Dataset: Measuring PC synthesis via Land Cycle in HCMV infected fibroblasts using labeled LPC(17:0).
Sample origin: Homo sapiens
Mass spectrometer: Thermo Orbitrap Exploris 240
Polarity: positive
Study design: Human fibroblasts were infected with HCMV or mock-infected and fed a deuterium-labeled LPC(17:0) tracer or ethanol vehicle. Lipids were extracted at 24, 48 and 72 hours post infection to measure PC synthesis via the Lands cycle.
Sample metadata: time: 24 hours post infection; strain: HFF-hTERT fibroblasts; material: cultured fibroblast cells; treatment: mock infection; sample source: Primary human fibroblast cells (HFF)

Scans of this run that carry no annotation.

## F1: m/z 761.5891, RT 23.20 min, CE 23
dominant: 184.0735; 299.0623; 300.0627; 301.0594; 430.0890; 432.0886; 505.1049
intermediate: 80.9480; 107.9670; 225.0425; 281.0505; 302.0596; 313.3074; 358.0652; 360.0308; 361.0272; 431.0862; 648.3710

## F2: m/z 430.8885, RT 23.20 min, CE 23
dominant: 361.0264
intermediate: 62.0829; 104.8712; 128.0530; 143.9083; 175.0031; 295.8392; 312.2111; 351.0982; 360.0294

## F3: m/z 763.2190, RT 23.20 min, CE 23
dominant: 107.9671; 113.0732; 114.0554; 187.1767; 268.8118; 375.0007; 392.4657; 419.4865

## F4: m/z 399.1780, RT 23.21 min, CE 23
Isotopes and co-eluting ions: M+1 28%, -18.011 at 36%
dominant: 399.1777
minor: 53.0371; 76.0527; 228.1775; 370.8828

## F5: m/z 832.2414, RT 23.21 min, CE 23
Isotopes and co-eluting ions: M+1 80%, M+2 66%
dominant: 355.0698
intermediate: 221.0850; 281.0516; 299.0611; 429.0889
minor: 93.9885; 99.0293; 119.8819; 168.0826; 202.0660; 225.0437; 239.0954; 287.3148; 295.1042; 359.0294; 415.0356; 503.1088; 791.4557

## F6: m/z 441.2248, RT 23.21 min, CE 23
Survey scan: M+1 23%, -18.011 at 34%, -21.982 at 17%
dominant: 441.2245
minor: 93.0700; 94.9881; 114.8470; 128.8559; 298.9425; 303.9254; 340.6901

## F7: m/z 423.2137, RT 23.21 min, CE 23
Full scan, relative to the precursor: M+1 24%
dominant: 423.2140
minor: 56.8432; 58.3120; 59.6882; 59.8953; 61.3418; 62.8862; 131.6601; 137.2829; 256.4799

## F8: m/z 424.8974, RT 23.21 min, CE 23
dominant: 61.8176; 81.5654; 111.7279; 178.2354; 285.6723

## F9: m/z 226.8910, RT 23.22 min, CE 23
dominant: 90.9767; 226.8906
intermediate: 102.0842; 143.1656

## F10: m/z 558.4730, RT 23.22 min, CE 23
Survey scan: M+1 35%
dominant: 85.9454; 89.0528; 197.8064; 217.8057; 506.3184

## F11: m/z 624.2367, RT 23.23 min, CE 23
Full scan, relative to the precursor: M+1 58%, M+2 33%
dominant: 109.1274; 110.9333; 239.0957; 255.1787; 295.1028; 311.1118; 442.0482; 578.2992

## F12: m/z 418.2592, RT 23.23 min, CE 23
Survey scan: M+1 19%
dominant: 100.9864; 129.0330; 136.1133; 168.0815; 203.0705; 223.8687; 233.0610

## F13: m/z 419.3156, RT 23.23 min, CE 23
dominant: 52.5543; 52.6259; 65.3416; 67.3404; 76.5368; 86.4372; 90.4819; 111.5406; 148.6545; 158.2684; 291.0095; 411.0073

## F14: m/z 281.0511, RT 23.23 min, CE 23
dominant: 64.0536; 149.1704; 203.2181; 281.0509

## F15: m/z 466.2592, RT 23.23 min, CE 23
dominant: 53.9005; 162.8024; 165.8202; 285.8789; 325.8780; 416.2819

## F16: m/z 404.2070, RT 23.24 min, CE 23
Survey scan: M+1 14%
dominant: 65.0792; 68.0462; 165.1582; 282.2585

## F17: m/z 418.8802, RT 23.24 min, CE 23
dominant: 74.0126; 155.9876; 185.7775; 239.9652; 240.9827; 276.1878; 296.2488; 359.4023

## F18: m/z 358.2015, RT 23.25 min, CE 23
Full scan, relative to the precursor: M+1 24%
dominant: 107.9112; 172.8837; 207.1114; 207.2319; 216.9286; 247.0798; 272.8236

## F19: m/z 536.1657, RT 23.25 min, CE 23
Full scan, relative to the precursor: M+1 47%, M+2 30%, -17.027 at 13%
dominant: 299.0617
intermediate: 102.1254; 227.2176; 281.0513; 379.6929; 383.7595; 399.8292; 415.0367; 454.1228; 503.1075
minor: 99.9880; 160.0533; 301.9370; 403.3440

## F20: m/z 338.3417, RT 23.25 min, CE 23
dominant: 338.3412
intermediate: 68.9071; 149.0249; 188.7890; 316.2392

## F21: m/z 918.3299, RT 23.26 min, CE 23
dominant: 226.9368; 230.2626; 269.7299; 325.1131; 445.0707; 494.6833; 681.0392; 785.1855

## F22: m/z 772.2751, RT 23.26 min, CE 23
dominant: 203.0857
intermediate: 107.9670; 156.9365; 239.0951; 295.1044; 306.0419; 392.3461; 460.5651; 529.8799; 654.4240
minor: 164.1279

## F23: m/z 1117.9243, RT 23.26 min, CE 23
dominant: 122.8646; 129.1128; 200.1152; 346.0403; 357.9094; 363.6864; 371.0613; 427.8674; 479.0550; 485.1342; 820.3356

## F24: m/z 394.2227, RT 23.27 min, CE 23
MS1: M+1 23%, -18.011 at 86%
dominant: 59.9198; 90.0956; 232.9161; 257.9236; 309.2455; 357.2836

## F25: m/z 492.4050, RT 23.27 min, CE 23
dominant: 55.5669; 64.8160; 66.0160; 146.7307; 163.6618; 165.7480; 184.2567; 188.2546; 226.2400

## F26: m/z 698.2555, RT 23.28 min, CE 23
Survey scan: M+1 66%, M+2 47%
dominant: 221.0843; 239.0950; 295.1030; 369.1216
intermediate: 80.9328; 84.9278; 149.0451; 247.9021; 299.0608; 471.7467

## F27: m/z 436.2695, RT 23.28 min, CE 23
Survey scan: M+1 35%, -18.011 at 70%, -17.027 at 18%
dominant: 53.0561; 173.8173; 175.9627; 262.8185; 339.2605

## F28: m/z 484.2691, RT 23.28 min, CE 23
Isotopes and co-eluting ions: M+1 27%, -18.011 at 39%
dominant: 484.2744
intermediate: 61.9799; 122.8786; 339.0215

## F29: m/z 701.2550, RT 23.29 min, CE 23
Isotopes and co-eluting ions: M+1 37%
dominant: 87.9050; 162.9243; 215.8479; 253.1433; 286.3416; 570.8440; 613.7098; 680.9967

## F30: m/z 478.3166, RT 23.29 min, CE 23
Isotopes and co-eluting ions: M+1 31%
dominant: 55.9915; 116.0092; 127.1234; 154.0649; 176.0710; 335.3372; 375.3690; 386.3891; 466.9141

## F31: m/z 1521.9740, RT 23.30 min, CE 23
dominant: 1521.9663
intermediate: 171.6879
minor: 151.9157; 160.4291; 197.7199; 215.1703; 657.0576

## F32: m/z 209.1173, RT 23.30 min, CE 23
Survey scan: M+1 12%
dominant: 135.0804; 209.1172

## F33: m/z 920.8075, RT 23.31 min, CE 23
dominant: 298.0262; 403.1785; 522.9964; 540.2325; 862.4789

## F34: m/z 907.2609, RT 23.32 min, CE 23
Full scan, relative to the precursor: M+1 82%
dominant: 123.0342; 134.0029; 168.1804; 205.2012; 284.2266; 319.1076; 356.3979; 395.1418; 426.3321; 431.0874; 771.5898; 827.1099

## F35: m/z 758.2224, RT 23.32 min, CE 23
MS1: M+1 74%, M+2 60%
dominant: 299.0618; 429.0886; 503.1072
intermediate: 184.0736; 239.0951; 281.0510; 355.0699; 359.0283; 415.0366
minor: 149.0452; 167.0559; 221.0854; 225.0431; 295.1036; 341.0183; 429.0525; 504.1060; 758.2230

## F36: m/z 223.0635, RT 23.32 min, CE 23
dominant: 223.0634
minor: 211.1128

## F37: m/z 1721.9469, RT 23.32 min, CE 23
dominant: 1721.9717
intermediate: 154.1755; 347.9687; 727.5101; 772.1824; 807.6760; 891.8391; 913.2743; 1034.7501

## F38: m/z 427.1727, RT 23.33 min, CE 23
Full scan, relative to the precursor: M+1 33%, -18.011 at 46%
dominant: 427.1732
intermediate: 135.0413; 178.0972
minor: 90.9904; 122.0259; 160.9019; 162.9903; 209.9355; 230.9692; 274.3294

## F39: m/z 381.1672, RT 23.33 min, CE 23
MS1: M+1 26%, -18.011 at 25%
dominant: 381.1673
minor: 54.8970; 177.8387; 337.7797; 348.9720

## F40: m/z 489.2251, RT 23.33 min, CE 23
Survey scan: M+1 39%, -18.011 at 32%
dominant: 489.2241
minor: 57.0569; 101.1230; 124.9201; 201.2461; 323.8921; 333.9303; 358.0366; 418.9944

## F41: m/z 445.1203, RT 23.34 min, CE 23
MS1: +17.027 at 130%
dominant: 359.0288
intermediate: 129.1590; 131.1525; 140.9930; 271.1809; 283.1162

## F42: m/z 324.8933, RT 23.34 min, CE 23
dominant: 63.0436; 103.0326; 141.0686; 194.8776; 207.1908; 210.8519; 256.9054

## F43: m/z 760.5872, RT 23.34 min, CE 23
dominant: 184.0732; 299.0616; 300.0633; 505.1071
intermediate: 239.0951; 281.0521; 301.0587; 355.0699; 357.0684; 359.0291; 360.0291; 361.0272; 417.0361; 429.0900; 430.0894; 431.0864; 504.1091; 760.5880

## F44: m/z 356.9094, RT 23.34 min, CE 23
dominant: 70.0481; 112.0981; 145.9147; 226.8913; 233.2810; 298.9240

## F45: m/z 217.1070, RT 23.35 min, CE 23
dominant: 155.0702; 217.1061
intermediate: 75.0038; 160.1929; 193.8162

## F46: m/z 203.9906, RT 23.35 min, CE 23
dominant: 203.9907
minor: 46.9134; 166.0692

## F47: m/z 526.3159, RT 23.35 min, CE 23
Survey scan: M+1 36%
dominant: 56.0449; 60.7418; 101.2152; 137.6504; 142.2540; 163.3935; 419.8945

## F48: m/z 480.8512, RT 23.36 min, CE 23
dominant: 54.2167; 56.2615; 58.3174; 79.8102; 108.4341; 221.9138; 230.1705

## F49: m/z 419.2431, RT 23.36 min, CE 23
dominant: 161.8029; 163.0486; 199.0112; 208.1279; 350.8933

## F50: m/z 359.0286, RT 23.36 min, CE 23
dominant: 228.1051; 249.9585; 277.7318; 280.2352

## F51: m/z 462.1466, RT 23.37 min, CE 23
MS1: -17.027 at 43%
dominant: 88.0797; 139.1708; 192.9750; 201.1676; 224.8395; 243.8686; 293.8602

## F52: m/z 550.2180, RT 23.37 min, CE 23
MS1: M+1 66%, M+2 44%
dominant: 63.6644; 99.1282; 174.7085; 189.3928; 204.3992; 265.3359; 336.9511; 447.0452

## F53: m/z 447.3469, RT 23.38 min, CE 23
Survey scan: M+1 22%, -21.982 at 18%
dominant: 52.0780; 76.9472; 94.1045; 106.9766; 170.1715; 174.8487; 207.2084; 246.1886; 254.9072; 294.7964; 295.9207

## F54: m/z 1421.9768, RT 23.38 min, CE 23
dominant: 1421.9835
intermediate: 436.1029; 490.8937; 492.4667; 542.3008; 549.5419; 621.9239; 830.9807; 958.8553; 1112.3486; 1244.1681
minor: 281.1115

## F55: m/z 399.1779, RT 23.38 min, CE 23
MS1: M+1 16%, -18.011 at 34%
dominant: 399.1778
minor: 117.9098; 200.8682; 202.0888; 232.8171; 352.9410

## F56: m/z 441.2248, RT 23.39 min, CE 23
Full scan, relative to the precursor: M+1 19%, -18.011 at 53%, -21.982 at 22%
dominant: 441.2246
minor: 88.9489; 224.7482; 387.2363; 403.2110

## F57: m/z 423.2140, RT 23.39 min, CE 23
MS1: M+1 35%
dominant: 423.2139
minor: 50.5953; 51.7252; 59.1697; 66.2592; 85.5531; 112.3038; 135.9114; 243.7162; 403.0027

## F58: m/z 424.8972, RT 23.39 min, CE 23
dominant: 342.1549; 356.8498

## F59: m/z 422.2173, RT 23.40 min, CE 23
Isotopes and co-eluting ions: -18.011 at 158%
dominant: 50.9625; 53.9435; 57.0747; 78.8749; 101.0043; 243.9873; 276.7611

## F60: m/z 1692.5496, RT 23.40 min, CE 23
dominant: 187.5447; 202.0898; 215.1270; 219.3727; 222.7128; 258.8828; 306.8267; 534.6675; 1093.5402; 1284.9487

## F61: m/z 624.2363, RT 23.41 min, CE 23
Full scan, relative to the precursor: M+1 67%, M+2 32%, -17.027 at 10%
dominant: 207.7797; 276.8480; 295.1028; 298.1525; 438.9399
intermediate: 182.9769

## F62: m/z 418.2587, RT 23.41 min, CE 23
dominant: 102.1374; 282.9036; 350.8925
intermediate: 106.0310; 143.9654

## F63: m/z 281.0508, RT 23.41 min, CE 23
dominant: 281.0509
intermediate: 50.7460; 75.6464; 87.1569; 125.9400; 136.5520; 138.4374; 167.8874; 196.3485; 220.5424; 226.4778

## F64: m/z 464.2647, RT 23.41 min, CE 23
dominant: 99.9351; 118.8447; 139.1165; 176.8864

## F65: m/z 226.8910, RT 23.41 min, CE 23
dominant: 71.5157; 83.0628; 98.6283; 124.5572; 138.1950

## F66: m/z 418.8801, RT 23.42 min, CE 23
dominant: 58.2205; 68.2475; 68.4918; 75.5499; 168.0797; 189.5479; 350.8926

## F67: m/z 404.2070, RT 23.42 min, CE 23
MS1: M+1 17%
dominant: 52.6086; 58.3605; 80.2460; 86.5866; 95.5630; 99.8628; 188.2039; 217.1041; 221.5185; 224.5456

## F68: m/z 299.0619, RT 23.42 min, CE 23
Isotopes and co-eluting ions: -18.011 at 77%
dominant: 63.9377; 82.0323; 103.9285; 299.0616

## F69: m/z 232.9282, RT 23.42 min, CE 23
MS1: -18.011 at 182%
dominant: 62.9816; 176.8336; 215.8248; 232.9294

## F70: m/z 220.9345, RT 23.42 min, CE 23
dominant: 90.9767
intermediate: 105.9913
minor: 77.9695

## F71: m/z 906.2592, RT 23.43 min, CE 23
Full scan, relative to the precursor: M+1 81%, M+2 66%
dominant: 355.0700; 429.0890
intermediate: 109.0260; 127.1536; 411.8860; 520.5180; 718.0262

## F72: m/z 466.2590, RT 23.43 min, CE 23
dominant: 53.9683; 67.0285; 68.0198; 98.9504; 249.8744; 260.2440; 349.0395; 375.9767; 399.3558; 414.2242

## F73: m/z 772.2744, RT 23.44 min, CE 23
dominant: 80.9478; 82.9449; 87.8823; 107.9673; 210.9745; 239.0946; 295.1035; 326.1554; 471.5330

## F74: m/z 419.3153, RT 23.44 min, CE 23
dominant: 60.9664; 72.0707; 102.1151; 240.9244; 297.2004; 315.8655; 339.8231
